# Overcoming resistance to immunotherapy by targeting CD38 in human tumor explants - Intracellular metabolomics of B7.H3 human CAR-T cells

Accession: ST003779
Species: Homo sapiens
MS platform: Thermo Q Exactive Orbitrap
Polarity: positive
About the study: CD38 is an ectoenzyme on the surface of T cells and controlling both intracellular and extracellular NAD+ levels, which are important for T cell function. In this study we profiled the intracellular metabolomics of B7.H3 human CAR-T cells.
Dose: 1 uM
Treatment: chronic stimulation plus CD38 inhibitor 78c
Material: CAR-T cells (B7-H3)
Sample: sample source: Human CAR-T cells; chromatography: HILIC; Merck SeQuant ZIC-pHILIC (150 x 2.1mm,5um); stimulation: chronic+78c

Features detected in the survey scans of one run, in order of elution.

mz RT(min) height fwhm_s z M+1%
236.114 0.91 2.4e5 18 - -
182.104 0.91 2.2e5 5 - -
243.135 0.91 2.1e5 10 - -
217.120 1.21 4.5e5 5 - -
146.981 1.21 3.1e5 98 - -
247.130 1.23 2.1e5 5 - -
103.087 1.29 1.7e6 6 - -
119.082 1.29 1.1e6 8 - -
136.087 1.41 1.8e6 10 - -
179.093 1.41 1.5e6 5 - -
149.083 1.41 1.4e6 14 1 8
193.109 1.41 1.2e6 5 - -
123.067 1.41 1.2e6 5 - -
175.098 1.41 1.1e6 5 - -
165.077 1.41 9.9e5 5 - -
164.093 1.41 9.3e5 5 - -
194.104 1.41 8.6e5 5 - -
138.103 1.41 8.6e5 11 - -
150.103 1.41 8.0e5 5 - -
217.120 1.41 7.5e5 4 - -
169.109 1.41 7.5e5 5 - -
178.109 1.41 7.3e5 5 - -
177.114 1.41 7.0e5 5 - -
208.120 1.41 6.6e5 5 - -
205.109 1.41 6.3e5 5 - -
188.093 1.41 5.7e5 15 - -
134.072 1.41 5.0e5 6 - -
211.119 1.41 4.8e5 5 - -
178.098 1.41 4.7e5 6 - -
124.051 1.41 4.4e5 5 - -
246.135 1.41 4.2e5 5 - -
216.125 1.41 4.0e5 6 - -
137.071 1.41 3.9e5 5 - -
222.135 1.41 3.8e5 5 - -
234.135 1.41 3.8e5 5 - -
245.115 1.41 3.6e5 5 - -
250.130 1.41 3.6e5 6 - -
236.115 1.41 3.5e5 5 - -
238.130 1.41 3.5e5 8 - -
229.120 1.41 3.4e5 5 - -
247.130 1.41 3.4e5 5 - -
172.108 1.41 3.3e5 5 - -
223.119 1.41 3.2e5 5 - -
113.082 1.41 3.2e5 5 - -
219.124 1.41 3.1e5 5 - -
185.104 1.41 3.1e5 6 - -
233.115 1.41 3.1e5 6 - -
121.076 1.41 3.0e5 8 - -
244.119 1.41 2.9e5 10 - -
152.093 1.41 2.8e5 6 - -
194.093 1.41 2.7e5 6 - -
273.146 1.41 2.7e5 10 - -
153.066 1.41 2.7e5 5 - -
214.109 1.41 2.7e5 8 - -
180.077 1.41 2.6e5 6 - -
231.136 1.41 2.6e5 5 - -
203.093 1.41 2.6e5 8 - -
174.078 1.41 2.5e5 6 - -
243.135 1.41 2.3e5 6 - -
261.146 1.41 2.3e5 7 - -
221.115 1.41 2.3e5 7 - -
182.129 1.41 2.3e5 5 - -
152.119 1.41 2.3e5 5 - -
241.120 1.41 2.2e5 8 - -
249.146 1.41 2.2e5 7 - -
215.104 1.41 2.2e5 6 - -
103.087 1.49 1.6e6 8 - -
128.118 1.49 4.3e5 7 - -
179.126 1.53 2.3e5 50 - -
906.606 1.55 1.4e6 13 1 47
627.535 1.55 1.2e6 13 1 50
629.552 1.55 6.9e5 15 1 52
812.547 1.55 6.4e5 14 - -
887.565 1.55 4.6e5 14 1 82
603.536 1.55 4.5e5 14 - -
889.580 1.55 4.0e5 9 - -
840.573 1.55 3.8e5 15 - -
930.607 1.55 3.6e5 7 - -
909.549 1.55 2.3e5 5 - -
601.521 1.55 2.3e5 7 - -
902.577 1.57 8.6e5 10 1 50
836.546 1.57 7.4e5 12 1 66
637.307 1.57 7.1e5 9 - -
814.563 1.57 6.0e5 12 1 48
880.592 1.57 6.0e5 12 1 55
788.548 1.57 5.9e5 14 1 45
638.338 1.57 4.6e5 12 - -
625.520 1.57 4.1e5 12 - -
723.516 1.57 3.4e5 14 - -
621.311 1.57 3.3e5 7 - -
878.575 1.57 2.8e5 8 - -
854.572 1.57 2.6e5 13 - -
662.574 1.57 2.4e5 13 - -
934.641 1.57 2.4e5 9 - -
838.561 1.59 8.5e5 12 1 47
663.456 1.59 6.3e5 15 - -
702.541 1.59 5.3e5 27 - -
145.098 1.59 5.1e5 6 - -
577.520 1.59 3.4e5 7 - -
154.098 1.61 1.8e6 6 - -
